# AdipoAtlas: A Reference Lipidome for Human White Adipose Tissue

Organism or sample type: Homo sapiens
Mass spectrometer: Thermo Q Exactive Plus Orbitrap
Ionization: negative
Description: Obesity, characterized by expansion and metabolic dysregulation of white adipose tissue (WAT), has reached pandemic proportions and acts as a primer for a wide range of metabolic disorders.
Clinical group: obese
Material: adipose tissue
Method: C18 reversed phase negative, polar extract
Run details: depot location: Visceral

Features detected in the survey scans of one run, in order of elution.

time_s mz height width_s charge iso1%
388 351.221 4.8e4 10 - -
390 288.936 7.2e4 3 - -
392 178.978 1.1e6 32 - -
393 389.198 3.9e4 9 - -
394 321.210 2.8e5 9 1 21
394 513.368 6.3e4 13 - -
395 206.973 7.1e5 84 - -
395 771.335 5.5e4 14 - -
396 777.352 8.7e4 15 - -
396 631.349 6.2e4 15 1 34
396 640.371 4.3e4 10 - -
396 699.336 4.1e4 15 1 41
397 563.361 9.3e4 12 1 28
397 641.378 5.1e5 13 1 32
397 572.384 3.1e5 12 - -
397 575.396 2.2e5 14 - -
397 709.365 2.2e5 13 1 32
397 634.334 1.5e5 12 1 28
397 372.275 7.7e4 9 1 25
397 703.348 6.5e4 12 1 31
397 702.321 6.4e4 15 - -
397 845.340 4.7e4 14 - -
397 839.323 3.9e4 15 1 35
399 417.241 4.7e4 10 - -
400 485.338 2.8e5 12 1 31
400 288.936 7.6e4 10 - -
404 386.291 5.1e5 9 1 24
404 376.262 9.6e4 10 1 24
405 478.294 2.0e5 10 1 26
405 257.212 4.0e4 18 - -
407 178.978 9.5e5 6 - -
411 178.978 8.3e5 3 - -
412 288.937 9.9e4 32 1 15
412 234.912 4.4e4 100 - -
412 356.924 4.1e4 20 - -
414 168.836 4.1e4 77 - -
415 178.978 8.6e5 4 - -
415 395.247 3.9e4 8 - -
415 729.422 3.9e4 9 1 52
418 178.978 8.1e5 3 - -
418 271.228 8.5e4 11 1 21
418 327.921 3.8e4 80 - -
420 259.934 5.3e4 85 - -
421 301.217 4.1e5 9 1 23
423 525.339 8.7e4 16 - -
425 387.156 6.1e4 8 - -
427 242.943 1.1e6 247 - -
427 524.336 3.0e5 17 - -
427 592.323 3.9e4 15 - -
429 310.931 5.9e5 74 - -
429 294.953 1.8e5 73 - -
429 424.912 5.6e4 79 - -
430 178.978 8.0e5 6 - -
431 436.283 2.8e5 11 1 22
431 504.271 4.0e4 10 1 38
433 178.978 7.7e5 6 - -
435 654.409 1.4e5 9 1 19
435 406.145 5.6e4 10 - -
437 277.217 1.1e5 9 1 19
439 653.406 3.1e5 10 - -
439 526.351 1.1e5 15 - -
439 390.268 3.7e4 9 1 26
439 375.231 8.2e4 12 1 26
441 550.352 5.1e4 18 - -
441 527.355 4.0e4 12 - -
443 297.243 4.2e4 23 - -
444 692.402 9.1e4 8 - -
444 718.417 4.8e4 9 1 43
444 489.278 4.2e4 9 1 40
446 377.237 4.0e4 8 - -
447 655.422 9.7e5 8 1 42
447 701.427 2.1e5 8 1 43
447 691.398 2.1e5 8 - -
447 693.394 5.3e4 9 1 63
448 178.978 7.3e5 11 - -
448 560.886 3.8e4 29 - -
448 462.299 1.2e5 12 1 26
450 388.307 5.2e4 11 - -
450 365.237 4.1e4 9 - -
450 339.233 3.8e4 8 - -
451 504.864 7.2e4 76 - -
451 583.256 7.4e4 8 - -
451 170.833 5.4e4 75 - -
453 344.281 4.5e4 7 - -
454 508.876 1.3e5 78 - -
454 226.963 9.1e4 369 - -
454 588.898 7.5e4 73 - -
454 396.891 6.4e4 307 - -
454 370.887 5.2e4 85 - -
454 356.924 4.6e4 66 - -
454 288.937 1.1e5 28 - -
454 552.367 6.0e4 20 - -
454 401.246 5.6e4 13 - -
454 299.259 4.7e4 10 - -
454 311.934 4.4e4 108 - -
456 650.868 7.3e4 61 - -
456 498.916 3.9e4 75 - -
456 178.978 7.4e5 20 - -
456 372.901 1.3e5 282 - -
457 362.941 2.2e5 82 - -
